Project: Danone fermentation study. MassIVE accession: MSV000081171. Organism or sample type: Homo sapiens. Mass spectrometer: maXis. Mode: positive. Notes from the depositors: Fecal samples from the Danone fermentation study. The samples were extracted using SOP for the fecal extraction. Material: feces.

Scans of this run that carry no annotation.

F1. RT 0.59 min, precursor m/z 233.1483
|mz|int|
|---:|---:|
|233.1485|1.00|
|215.0295|0.39|
|105.0339|0.32|
|175.1187|0.28|
|207.0320|0.22|
|157.0883|0.21|
|197.0098|0.18|
|193.9260|0.18|
|204.9908|0.18|
|132.0897|0.17|
|177.0577|0.17|
|84.0828|0.16|
|187.1471|0.16|
|115.0441|0.16|

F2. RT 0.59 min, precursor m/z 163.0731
|mz|int|
|---:|---:|
|163.0749|1.00|
|105.0345|0.86|
|127.0733|0.27|
|146.0401|0.10|
|140.9876|0.09|
|152.0430|0.09|
|120.0774|0.08|
|100.9665|0.08|
|131.9781|0.07|
|144.0795|0.07|
|118.9850|0.07|
|118.0640|0.06|

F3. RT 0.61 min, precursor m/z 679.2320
|mz|int|
|---:|---:|
|365.1354|1.00|
|337.1042|0.45|
|366.1381|0.18|
|338.1099|0.13|
|365.0847|0.06|
|364.8503|0.04|
|184.0702|0.03|
|298.0143|0.03|
|349.1159|0.03|

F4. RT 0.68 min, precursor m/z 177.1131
|mz|int|
|---:|---:|
|141.0903|1.00|
|97.0668|0.38|
|159.0993|0.19|
|172.9522|0.10|
|158.0364|0.09|
|129.0737|0.07|
|104.0770|0.07|
|118.9419|0.06|
|95.0866|0.06|
|101.0793|0.06|
|118.9191|0.05|
|142.0948|0.05|
|158.0037|0.05|
|91.0473|0.05|

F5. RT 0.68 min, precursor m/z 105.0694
|mz|int|
|---:|---:|
|105.0693|1.00|
|105.0332|0.39|
|104.0068|0.03|
|104.0563|0.02|
|105.1445|0.02|

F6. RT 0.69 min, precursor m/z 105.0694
|mz|int|
|---:|---:|
|105.0692|1.00|
|95.0485|0.10|
|79.0541|0.07|
|103.0528|0.05|
|77.0375|0.04|
|96.0513|0.03|

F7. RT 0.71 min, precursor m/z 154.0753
|mz|int|
|---:|---:|
|154.0763|1.00|
|114.0442|0.37|
|131.9714|0.16|
|145.0719|0.11|
|136.9352|0.11|
|131.0284|0.11|
|111.0402|0.10|
|132.0431|0.10|
|81.0557|0.10|
|114.9674|0.10|
|85.0257|0.09|
|109.0943|0.09|
|96.0308|0.09|
|106.0311|0.09|

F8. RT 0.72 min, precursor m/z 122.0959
|mz|int|
|---:|---:|
|105.0687|1.00|
|122.0945|0.44|
|79.0558|0.08|
|77.0411|0.05|
|103.0519|0.05|
|95.0481|0.04|
|80.0572|0.03|
|81.0705|0.03|

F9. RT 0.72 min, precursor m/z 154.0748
|mz|int|
|---:|---:|
|154.0753|1.00|
|114.0429|0.18|
|134.0551|0.14|
|111.0408|0.09|
|115.0451|0.08|
|133.0369|0.07|
|97.0604|0.06|
|137.0148|0.06|
|151.0277|0.06|
|145.0216|0.06|
|99.0446|0.05|
|140.0396|0.05|
|111.0789|0.05|
|93.0313|0.04|

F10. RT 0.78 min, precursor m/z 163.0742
|mz|int|
|---:|---:|
|163.0760|1.00|
|105.0321|0.45|
|114.0321|0.07|
|118.0478|0.06|
|95.0493|0.06|
|140.0595|0.06|
|145.0462|0.06|
|147.0639|0.05|
|150.0518|0.04|
|142.0943|0.04|
|139.0512|0.04|
|135.0499|0.03|
|106.0327|0.03|
|127.0688|0.03|

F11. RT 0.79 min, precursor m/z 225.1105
|mz|int|
|---:|---:|
|225.1081|1.00|
|209.1577|0.13|
|122.0992|0.09|
|164.0686|0.08|
|189.0725|0.07|
|133.0670|0.06|
|194.0790|0.05|
|184.9921|0.05|
|149.0889|0.05|
|209.1154|0.05|
|152.0690|0.05|
|199.9996|0.05|
|118.0669|0.04|
|155.0631|0.04|

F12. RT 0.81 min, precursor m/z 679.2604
|mz|int|
|---:|---:|
|365.1357|1.00|
|337.1062|0.62|
|366.1417|0.35|
|338.1123|0.14|
|367.1411|0.07|
|157.0860|0.06|
|243.1001|0.05|
|612.0487|0.05|
|320.8482|0.05|
|271.0316|0.05|
|186.0814|0.04|
|305.3809|0.04|
|338.1728|0.04|
|359.9963|0.04|

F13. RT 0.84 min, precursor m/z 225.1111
|mz|int|
|---:|---:|
|105.0344|1.00|
|214.9839|0.81|
|112.0899|0.74|
|85.0215|0.64|
|157.0482|0.62|
|101.0590|0.58|
|170.0684|0.55|
|221.0377|0.55|
|172.9481|0.53|
|203.0896|0.53|
|220.1524|0.53|
|195.0133|0.51|
|113.9637|0.49|
|123.0998|0.49|

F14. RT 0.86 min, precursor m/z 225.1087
|mz|int|
|---:|---:|
|225.1098|1.00|
|155.0306|0.11|
|208.0714|0.10|
|141.9556|0.09|
|194.0815|0.09|
|149.0645|0.08|
|157.0735|0.08|
|215.0275|0.08|
|105.0354|0.07|
|177.9842|0.07|
|193.0647|0.07|
|136.0630|0.06|
|164.9696|0.06|
|218.0668|0.06|

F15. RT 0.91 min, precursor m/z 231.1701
|mz|int|
|---:|---:|
|86.0957|1.00|
|231.1671|0.82|
|132.0984|0.23|
|186.1721|0.19|
|207.0712|0.13|
|174.0332|0.12|
|221.9886|0.11|
|174.0705|0.11|
|167.0700|0.10|
|145.0818|0.10|
|137.0686|0.09|
|158.0592|0.09|
|213.1089|0.09|
|105.0344|0.09|

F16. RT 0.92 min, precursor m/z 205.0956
|mz|int|
|---:|---:|
|188.0710|1.00|
|146.0606|0.56|
|169.0888|0.11|
|118.0653|0.11|
|159.1008|0.11|
|144.0802|0.11|
|96.0346|0.07|
|120.9777|0.07|
|160.0999|0.07|
|181.0297|0.07|
|161.0619|0.06|
|199.0606|0.06|
|82.9782|0.06|
|125.0462|0.06|

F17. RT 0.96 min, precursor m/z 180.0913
|mz|int|
|---:|---:|
|180.0919|1.00|
|171.0854|0.87|
|162.0812|0.11|
|172.0815|0.09|
|144.0636|0.08|
|98.9737|0.07|
|125.0997|0.07|
|151.0686|0.07|
|148.0439|0.06|
|165.0457|0.06|
|135.0586|0.06|
|109.0465|0.05|
|124.0462|0.05|
|152.1116|0.05|

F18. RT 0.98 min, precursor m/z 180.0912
|mz|int|
|---:|---:|
|180.0906|1.00|
|171.0846|0.95|
|162.0823|0.13|
|125.0959|0.09|
|118.0463|0.07|
|157.0514|0.06|
|143.1060|0.06|
|145.0177|0.05|
|131.0509|0.04|
|157.9713|0.04|
|156.0383|0.04|
|130.0469|0.04|
|173.0444|0.04|
|174.8960|0.04|

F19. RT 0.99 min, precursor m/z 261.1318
|mz|int|
|---:|---:|
|261.1289|1.00|
|180.0908|0.65|
|171.0849|0.42|
|217.0737|0.14|
|143.1079|0.13|
|125.0971|0.08|
|199.0621|0.06|
|235.0796|0.06|
|215.0179|0.05|
|173.0502|0.05|
|144.1095|0.05|
|143.0577|0.04|
|173.0887|0.04|
|177.0410|0.04|

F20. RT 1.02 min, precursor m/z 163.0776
|mz|int|
|---:|---:|
|105.0318|1.00|
|155.1262|0.58|
|139.9804|0.42|
|106.0387|0.32|
|107.0886|0.22|
|108.8737|0.20|

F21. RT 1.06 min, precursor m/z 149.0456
|mz|int|
|---:|---:|
|105.0333|1.00|
|77.0387|0.13|
|121.0325|0.12|
|129.0120|0.11|
|95.0442|0.09|
|102.0526|0.09|
|133.0367|0.08|
|134.0826|0.08|
|115.9920|0.06|
|106.0362|0.06|
|131.9939|0.05|
|126.9826|0.05|

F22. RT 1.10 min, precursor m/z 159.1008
|mz|int|
|---:|---:|
|141.0917|1.00|
|97.0644|0.40|
|106.9929|0.16|
|142.0970|0.14|
|99.0827|0.10|
|139.0512|0.10|
|95.0891|0.09|
|81.0706|0.09|
|141.0688|0.07|
|97.9675|0.07|
|114.9717|0.06|
|131.9741|0.06|
|122.0694|0.06|
|115.9779|0.05|

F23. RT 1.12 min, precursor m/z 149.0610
|mz|int|
|---:|---:|
|149.0596|1.00|
|105.0334|0.16|
|108.1255|0.02|
|127.0497|0.01|
|77.0393|0.01|
|116.9635|0.01|
|135.0472|0.01|
|123.0434|0.01|
|146.0189|0.01|
|130.0890|0.01|
|108.0450|0.01|
|116.0107|0.01|
|131.9751|0.01|
|140.9518|0.01|

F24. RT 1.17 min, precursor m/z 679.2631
|mz|int|
|---:|---:|
|365.1360|1.00|
|337.1056|0.51|
|366.1432|0.17|
|338.1128|0.12|
|367.1393|0.05|
|365.0541|0.05|
|183.1021|0.04|
|133.1185|0.04|
|338.0815|0.03|
|369.0391|0.03|

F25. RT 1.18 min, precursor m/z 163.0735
|mz|int|
|---:|---:|
|163.0747|1.00|
|105.0315|0.43|
|139.9869|0.12|
|139.0538|0.11|
|80.9448|0.09|
|120.0452|0.09|
|136.0727|0.08|
|147.0835|0.08|
|105.0091|0.08|
|135.9675|0.08|
|157.0114|0.08|
|123.0796|0.07|
|81.0688|0.07|
|106.0344|0.07|

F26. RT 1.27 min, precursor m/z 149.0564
|mz|int|
|---:|---:|
|149.0597|1.00|
|105.0340|0.20|
|132.0007|0.02|
|116.0018|0.02|
|116.0307|0.02|
|116.9667|0.01|
|126.0381|0.01|
|122.0695|0.01|
|139.9798|0.01|
|121.0300|0.01|

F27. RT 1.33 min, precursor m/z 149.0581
|mz|int|
|---:|---:|
|149.0581|1.00|
|105.0339|0.18|
|139.0439|0.02|
|96.0514|0.02|
|105.0092|0.02|
|126.0195|0.02|
|125.9868|0.01|
|106.0366|0.01|
|133.0310|0.01|

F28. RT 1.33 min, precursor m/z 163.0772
|mz|int|
|---:|---:|
|163.0761|1.00|
|105.0328|0.37|
|139.9828|0.12|
|117.9816|0.07|
|115.9709|0.07|
|141.0388|0.06|
|124.0484|0.06|
|137.1290|0.06|
|116.9799|0.06|
|157.0353|0.06|
|99.9511|0.05|

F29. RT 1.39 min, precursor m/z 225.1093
|mz|int|
|---:|---:|
|225.1095|1.00|
|105.0328|0.27|
|150.9799|0.14|
|123.0833|0.11|
|150.0986|0.11|
|197.0194|0.10|
|207.1428|0.10|
|137.9826|0.09|
|185.0116|0.09|
|188.0702|0.09|
|134.1017|0.08|
|141.9550|0.08|
|184.9729|0.08|
|208.0657|0.07|

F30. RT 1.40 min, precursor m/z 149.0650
|mz|int|
|---:|---:|
|105.0324|1.00|
|107.0255|0.11|
|132.0752|0.11|
|133.0492|0.10|
|141.0036|0.09|
|126.1100|0.09|
|95.0197|0.08|
|118.0051|0.08|
|109.0598|0.08|
|102.9538|0.08|
|106.0378|0.08|
|121.0665|0.07|
|136.0364|0.07|
|95.0618|0.07|

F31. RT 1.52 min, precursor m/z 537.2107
|mz|int|
|---:|---:|
|337.1037|1.00|
|338.1077|0.21|
|225.1096|0.10|
|365.1284|0.07|
|223.0941|0.07|
|226.1138|0.04|
|337.0508|0.03|
|322.0454|0.03|
|339.0938|0.03|

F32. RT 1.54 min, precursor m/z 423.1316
|mz|int|
|---:|---:|
|223.0948|1.00|
|139.0371|0.73|
|291.0865|0.70|
|225.1122|0.58|
|123.0453|0.38|
|207.0539|0.14|
|292.0960|0.14|
|124.0461|0.13|
|293.0819|0.13|
|165.0528|0.13|
|300.1580|0.12|
|365.1464|0.12|
|169.0498|0.11|
|315.0455|0.11|

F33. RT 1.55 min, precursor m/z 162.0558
|mz|int|
|---:|---:|
|162.0533|1.00|
|105.0352|0.73|
|149.0497|0.31|
|104.0175|0.20|
|130.0984|0.20|
|97.0018|0.16|
|135.0477|0.16|
|139.0430|0.16|
|116.0014|0.15|
|148.0502|0.15|
|111.0791|0.14|
|112.9896|0.13|
|143.9581|0.12|
|139.9792|0.11|

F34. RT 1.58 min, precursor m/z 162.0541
|mz|int|
|---:|---:|
|162.0561|1.00|
|105.0349|0.27|
|134.0562|0.20|
|139.0473|0.08|
|149.0488|0.07|
|118.0521|0.07|
|138.0462|0.06|
|142.0842|0.06|
|133.0366|0.05|
|139.9803|0.04|

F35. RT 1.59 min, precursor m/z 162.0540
|mz|int|
|---:|---:|
|162.0544|1.00|
|105.0322|0.33|
|144.0460|0.16|
|145.0462|0.10|
|144.1390|0.09|
|138.0493|0.08|
|138.0892|0.07|
|99.0427|0.06|
|127.0545|0.06|
|125.0350|0.06|
|160.0542|0.05|
|147.0475|0.05|
|100.0153|0.05|
|130.0469|0.04|

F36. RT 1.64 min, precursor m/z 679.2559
|mz|int|
|---:|---:|
|365.1362|1.00|
|337.1062|0.66|
|366.1381|0.24|
|338.1090|0.07|
|365.0744|0.05|
|472.0693|0.04|
|256.0409|0.04|
|375.1365|0.04|
|561.0035|0.03|

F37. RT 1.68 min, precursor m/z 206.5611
|mz|int|
|---:|---:|
|162.0549|1.00|
|190.0480|0.15|
|105.0365|0.12|
|198.1362|0.06|
|116.0477|0.06|
|185.0138|0.06|
|197.0141|0.06|
|84.0849|0.05|
|134.0558|0.05|
|153.0470|0.05|
|196.0136|0.05|
|116.9742|0.04|
|181.0428|0.04|
|163.0790|0.04|

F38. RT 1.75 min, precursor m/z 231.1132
|mz|int|
|---:|---:|
|158.0970|1.00|
|231.1144|0.73|
|214.0887|0.39|
|168.0781|0.11|
|159.1017|0.10|
|188.0722|0.10|
|130.0686|0.09|
|157.0908|0.07|
|143.0730|0.07|
|179.1056|0.06|
|116.0605|0.06|
|131.0662|0.05|
|185.1033|0.05|
|199.7821|0.05|

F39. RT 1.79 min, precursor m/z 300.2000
|mz|int|
|---:|---:|
|283.1750|1.00|
|133.0892|0.46|
|89.0587|0.13|
|84.9587|0.13|
|284.1773|0.10|
|265.1674|0.08|
|177.1116|0.08|
|205.0351|0.08|
|198.0217|0.08|
|229.0750|0.08|
|246.1074|0.08|
|132.0280|0.07|
|239.1463|0.07|
|105.0384|0.07|

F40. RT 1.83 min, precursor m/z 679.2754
|mz|int|
|---:|---:|
|365.1361|1.00|
|337.1052|0.60|
|366.1423|0.23|
|338.1088|0.13|
|365.0910|0.07|
|337.0649|0.05|
|367.1477|0.05|
|470.3569|0.04|
|365.0129|0.04|
|435.1840|0.03|
|445.9821|0.03|

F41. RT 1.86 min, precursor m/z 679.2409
|mz|int|
|---:|---:|
|365.1369|1.00|
|337.1061|0.49|
|366.1355|0.27|
|338.1102|0.11|
|365.0887|0.04|
|524.6082|0.03|
|364.1513|0.03|
|510.9635|0.03|

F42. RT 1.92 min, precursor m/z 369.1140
|mz|int|
|---:|---:|
|369.1144|1.00|
|309.0909|0.10|
|367.1426|0.10|
|168.9896|0.10|
|148.0514|0.09|
|198.0177|0.09|
|283.1105|0.09|
|325.3414|0.08|
|139.0388|0.08|
|168.0645|0.08|
|201.0947|0.08|
|221.0804|0.08|
|346.1102|0.08|
|152.0746|0.07|

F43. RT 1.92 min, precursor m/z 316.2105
|mz|int|
|---:|---:|
|149.0591|1.00|
|150.0626|0.14|
|105.0339|0.12|
|316.2091|0.06|

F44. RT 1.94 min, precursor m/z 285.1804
|mz|int|
|---:|---:|
|285.1787|1.00|
|283.1642|0.19|
|237.1631|0.19|
|240.0984|0.11|
|275.0954|0.11|
|120.0809|0.10|
|192.8706|0.10|
|137.1000|0.10|
|145.0638|0.10|
|201.0045|0.09|
|249.0776|0.09|
|268.1690|0.09|
|282.8856|0.09|
|235.0493|0.08|

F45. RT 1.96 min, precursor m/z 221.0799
|mz|int|
|---:|---:|
|221.0776|1.00|
|105.0364|0.11|
|130.0683|0.09|
|168.0473|0.09|
|197.1621|0.08|
|203.1281|0.07|
|176.0726|0.07|
|211.0586|0.06|
|107.0525|0.06|
|188.0555|0.06|
|163.1165|0.05|
|165.0869|0.05|
|187.0923|0.05|
|184.0704|0.05|

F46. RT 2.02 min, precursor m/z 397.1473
|mz|int|
|---:|---:|
|397.1473|1.00|
|209.0784|0.60|
|167.0693|0.22|
|262.0943|0.14|
|326.1213|0.13|
|179.0029|0.13|
|395.1782|0.12|
|116.0699|0.11|
|215.0046|0.09|
|223.2363|0.09|
|282.1475|0.09|
|214.9692|0.09|
|210.0486|0.09|
|177.0109|0.08|

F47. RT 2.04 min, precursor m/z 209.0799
|mz|int|
|---:|---:|
|209.0800|1.00|
|149.0623|0.11|
|194.0591|0.11|
|202.1287|0.08|
|106.0324|0.08|
|178.0588|0.08|
|187.0054|0.05|
|91.0064|0.05|
|121.0694|0.05|
|194.9908|0.04|
|193.0829|0.04|
|109.1007|0.04|
|173.0988|0.04|
|195.0578|0.04|

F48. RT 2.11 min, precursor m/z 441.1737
|mz|int|
|---:|---:|
|441.1739|1.00|
|187.1147|0.11|
|301.1554|0.11|
|191.0790|0.11|
|353.1194|0.10|
|279.1150|0.10|
|153.0493|0.09|
|202.0543|0.09|
|323.0908|0.08|
|368.0576|0.08|
|439.2287|0.08|
|201.0101|0.08|
|439.1928|0.08|
|242.0282|0.08|

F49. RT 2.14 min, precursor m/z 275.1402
|mz|int|
|---:|---:|
|275.1414|1.00|
|165.0897|0.19|
|116.0721|0.13|
|88.0378|0.12|
|95.0232|0.11|
|83.0842|0.11|
|113.0974|0.11|
|153.0968|0.11|
|270.1346|0.11|
|132.0802|0.11|
|258.1848|0.11|
|203.0541|0.10|
|252.1680|0.10|
|216.1083|0.10|

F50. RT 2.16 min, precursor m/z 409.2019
|mz|int|
|---:|---:|
|409.2026|1.00|
|391.1882|0.25|
|249.0839|0.09|
|278.1639|0.09|
|407.1966|0.09|
|361.1709|0.09|
|217.1247|0.08|
|242.9853|0.07|
|391.6677|0.07|
|147.0641|0.07|
|283.0298|0.06|
|195.2166|0.06|
|125.0445|0.06|
|283.0832|0.06|

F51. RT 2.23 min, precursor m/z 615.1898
|mz|int|
|---:|---:|
|337.1046|1.00|
|338.1083|0.21|
|301.0696|0.14|
|613.2769|0.04|

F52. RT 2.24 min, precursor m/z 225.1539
|mz|int|
|---:|---:|
|225.1578|1.00|
|207.1491|0.48|
|179.1522|0.11|
|121.1018|0.09|
|181.0499|0.06|
|135.0865|0.06|
|140.0461|0.05|
|172.0643|0.05|
|165.1321|0.05|
|151.0656|0.04|
|208.1546|0.04|
|166.1092|0.04|
|180.1111|0.03|
|208.1042|0.03|

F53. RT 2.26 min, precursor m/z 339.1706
|mz|int|
|---:|---:|
|337.1046|1.00|
|339.1720|0.22|
|321.1595|0.07|
|292.1307|0.05|

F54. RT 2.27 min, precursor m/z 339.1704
|mz|int|
|---:|---:|
|337.1047|1.00|
|339.1692|0.13|
|321.1615|0.05|

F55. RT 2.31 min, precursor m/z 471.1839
|mz|int|
|---:|---:|
|471.1876|1.00|
|251.1320|0.07|
|469.2100|0.07|
|202.0423|0.05|
|283.1650|0.05|
|201.0363|0.05|
|234.0880|0.05|
|245.0857|0.04|
|261.1121|0.04|
|184.0601|0.04|
|184.1260|0.04|
|393.1743|0.04|
|111.0401|0.04|
|122.0631|0.04|

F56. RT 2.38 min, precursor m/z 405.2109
|mz|int|
|---:|---:|
|405.2109|1.00|
|347.1722|0.42|
|167.0734|0.24|
|261.1086|0.15|
|233.0923|0.14|
|267.1660|0.13|
|231.1622|0.12|
|230.0467|0.11|
|341.2449|0.11|
|238.0783|0.11|
|348.1744|0.11|
|357.1160|0.11|
|371.2246|0.11|
|89.0621|0.10|

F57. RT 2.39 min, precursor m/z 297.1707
|mz|int|
|---:|---:|
|297.1696|1.00|
|141.0666|0.25|
|181.0482|0.17|
|295.2050|0.15|
|295.1186|0.13|
|263.0596|0.12|
|286.2164|0.12|
|109.0657|0.11|
|204.0883|0.11|
|239.2384|0.11|
|146.0901|0.10|
|123.0521|0.10|
|193.1422|0.10|
|225.2191|0.10|

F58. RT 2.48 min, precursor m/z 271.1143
|mz|int|
|---:|---:|
|247.0265|1.00|
|265.0353|0.31|
|191.0826|0.16|
|229.0127|0.15|
|182.0968|0.14|
|237.0787|0.13|
|235.1337|0.12|
|175.0938|0.12|
|157.0891|0.11|
|175.0016|0.11|
|210.9966|0.11|
|209.0825|0.10|
|193.0476|0.10|
|249.0639|0.10|

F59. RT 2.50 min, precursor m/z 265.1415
|mz|int|
|---:|---:|
|265.1393|1.00|
|207.0983|0.42|
|105.0368|0.07|
|208.1067|0.06|
|197.0148|0.05|
|249.1176|0.05|
|215.0247|0.04|
|160.9892|0.04|
|125.0611|0.04|
|263.1791|0.04|
|194.0861|0.03|
|86.0938|0.03|
|147.0480|0.03|
|159.0486|0.03|

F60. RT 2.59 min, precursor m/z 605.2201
|mz|int|
|---:|---:|
|605.2245|1.00|
|337.1030|0.11|
|365.1382|0.10|
|249.1136|0.07|
|293.1411|0.06|
|163.0744|0.05|
|569.2968|0.04|
|477.1464|0.04|
|267.1625|0.04|
|220.1250|0.04|
|485.1741|0.04|
|289.1028|0.04|
|251.1223|0.03|
|315.1251|0.03|
